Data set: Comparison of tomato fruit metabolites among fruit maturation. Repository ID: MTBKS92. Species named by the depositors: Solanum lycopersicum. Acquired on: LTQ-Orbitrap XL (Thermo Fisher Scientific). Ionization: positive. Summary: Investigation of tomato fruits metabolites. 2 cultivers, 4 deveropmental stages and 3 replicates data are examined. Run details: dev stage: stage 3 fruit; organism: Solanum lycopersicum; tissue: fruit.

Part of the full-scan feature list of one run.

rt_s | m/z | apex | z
154 | 190.059 | 8.5e4 | -
154 | 190.052 | 8.2e4 | -
154 | 327.046 | 8.1e4 | -
154 | 534.191 | 7.5e4 | -
154 | 190.072 | 7.0e4 | -
154 | 190.080 | 6.7e4 | -
154 | 472.246 | 6.2e4 | -
154 | 680.035 | 5.3e4 | -
154 | 165.590 | 4.2e4 | -
155 | 570.218 | 1.3e5 | 1
155 | 327.033 | 1.2e5 | -
155 | 166.063 | 1.1e5 | -
155 | 166.109 | 1.1e5 | -
155 | 578.014 | 9.5e4 | -
155 | 166.107 | 8.9e4 | -
155 | 166.121 | 7.1e4 | -
155 | 578.136 | 6.7e4 | -
155 | 285.083 | 6.2e4 | -
155 | 166.335 | 6.2e4 | -
155 | 103.052 | 5.2e4 | -
155 | 165.838 | 3.9e4 | -
156 | 166.101 | 1.3e5 | -
156 | 166.099 | 1.3e5 | -
156 | 166.062 | 1.1e5 | -
156 | 166.111 | 7.6e4 | -
156 | 167.094 | 7.2e4 | -
156 | 107.049 | 6.6e4 | -
156 | 578.075 | 5.3e4 | -
156 | 198.371 | 4.9e4 | -
156 | 458.202 | 4.8e4 | -
156 | 578.320 | 4.5e4 | -
156 | 166.039 | 4.1e4 | -
156 | 166.043 | 4.1e4 | -
156 | 167.096 | 3.5e4 | -
158 | 199.160 | 1.1e5 | -
158 | 327.041 | 9.7e4 | -
158 | 166.119 | 6.2e4 | -
158 | 328.139 | 4.9e4 | -
158 | 282.055 | 4.3e4 | -
158 | 401.129 | 4.1e4 | -
